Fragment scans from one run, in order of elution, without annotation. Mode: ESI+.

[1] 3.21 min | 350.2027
major [>10%]: 202.106, 143.092, 123.114, 216.124, 159.066, 156.098, 245.152, 228.124, 142.087, 115.046.

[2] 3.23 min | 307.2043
major [>10%]: 116.106, 202.109, 123.117, 216.121, 145.049, 159.065, 99.043, 102.092, 128.103, 124.119.

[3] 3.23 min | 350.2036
major [>10%]: 202.109, 143.092, 216.122, 123.114, 341.233, 159.064, 101.021, 142.125, 145.050, 239.085.

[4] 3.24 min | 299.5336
major [>10%]: 116.105, 145.049, 202.108, 123.113, 159.062, 99.044, 202.005, 101.024, 143.129, 209.125.

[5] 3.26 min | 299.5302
major [>10%]: 116.107, 159.065, 145.047, 202.109, 216.126, 123.119, 102.087, 183.033, 110.096, 124.851.

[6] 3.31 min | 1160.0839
major [>10%]: 239.088, 241.066, 241.167, 328.140, 239.168, 237.147, 817.665, 813.953, 820.194, 849.685.

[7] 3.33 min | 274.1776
major [>10%]: 185.119, 184.109, 257.230, 198.124, 170.107, 171.112, 198.920, 242.148, 238.157, 257.958.

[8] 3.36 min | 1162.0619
major [>10%]: 239.087, 241.071, 183.863, 936.344, 242.099, 195.120, 242.077, 155.188, 181.056, 238.105.

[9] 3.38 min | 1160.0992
major [>10%]: 239.090, 241.067, 285.177, 508.877, 240.083, 240.106, 300.120, 883.610, 239.124, 181.000.

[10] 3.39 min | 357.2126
major [>10%]: 216.121, 143.096, 123.117, 202.104, 145.050, 115.039, 159.067, 146.053, 85.117, 156.103.

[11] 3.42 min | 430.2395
major [>10%]: 216.121, 159.066, 99.044, 315.303, 123.112, 242.140, 115.040, 218.128, 296.010, 350.912.

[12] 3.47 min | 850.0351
major [>10%]: 807.995, 809.015, 173.986, 461.734, 82.955, 623.775, 731.392, 330.889, 329.970, 197.040.

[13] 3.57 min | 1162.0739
major [>10%]: 241.065, 239.078, 242.068, 943.996, 240.105, 257.026, 942.274, 841.231, 601.763, 242.027.

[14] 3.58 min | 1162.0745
major [>10%]: 241.065, 181.044, 298.206, 139.055, 195.245, 238.149, 159.055, 239.089, 811.299, 538.951.

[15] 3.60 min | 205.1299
major [>10%]: 133.062, 165.035, 166.035, 75.940, 138.017, 94.030, 112.021, 110.929, 136.081, 105.950.

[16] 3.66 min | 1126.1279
major [>10%]: 205.130, 205.061, 133.986, 105.055, 209.111, 827.324, 878.559, 789.485, 947.867, 46.004.

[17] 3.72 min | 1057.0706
major [>10%]: 943.990, 136.073, 139.051, 944.997, 699.695, 675.200, 228.971, 663.701, 979.551, 223.100.

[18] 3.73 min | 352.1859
major [>10%]: 142.122, 352.189, 143.133, 240.852, 122.097, 212.094, 96.083, 198.103, 123.852, 275.130.

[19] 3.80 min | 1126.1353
major [>10%]: 205.129, 204.163, 179.120, 178.120, 206.124, 778.784, 944.013, 182.113, 240.831, 971.035.

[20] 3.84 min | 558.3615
major [>10%]: 457.281, 558.363, 320.158, 320.994, 161.019, 217.091, 301.231, 157.053, 332.325, 321.165.

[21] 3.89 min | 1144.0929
major [>10%]: 223.092, 172.070, 515.801, 943.993, 222.975, 224.104, 223.020, 221.080, 219.061, 295.117.

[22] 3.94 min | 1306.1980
major [>10%]: 943.987, 385.193, 944.989, 386.183, 616.796, 132.981. minor [<10%]: 345.190, 775.987, 785.023, 156.948.

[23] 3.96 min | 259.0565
major [>10%]: 131.019, 218.922, 155.088, 112.992, 161.054, 192.018, 198.127, 234.949, 199.226.

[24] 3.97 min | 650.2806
major [>10%]: 288.076, 289.078, 283.104, 294.062, 415.116, 101.893, 166.991, 290.060, 301.086, 285.060.

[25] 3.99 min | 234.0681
major [>10%]: 159.040, 191.010, 192.020, 131.049, 184.114, 67.048, 132.076, 116.064, 106.061, 234.071.

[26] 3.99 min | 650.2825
major [>10%]: 288.075, 289.079, 290.070, 287.930, 269.883, 445.663, 302.947, 419.169, 286.924, 303.186.

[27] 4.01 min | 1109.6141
major [>10%]: 385.195, 403.208, 386.199, 553.890, 356.087, 222.901, 519.996, 255.242, 577.564, 640.796.

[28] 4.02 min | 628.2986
major [>10%]: 266.094, 289.100, 408.854, 371.154, 316.849, 534.161, 213.046, 105.881, 234.063, 265.201.

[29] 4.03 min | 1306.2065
major [>10%]: 944.003, 945.010, 107.968, 946.009, 869.263, 385.193, 959.163, 594.689, 696.324, 939.881.

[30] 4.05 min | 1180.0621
major [>10%]: 259.056, 943.967, 945.000, 251.232, 855.207, 657.230, 640.761, 944.084, 158.075, 495.736.

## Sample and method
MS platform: maXis
Dose: 10 µM
Run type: standard
Extract: methanol
Title: NIH Pharmacologically Active Library
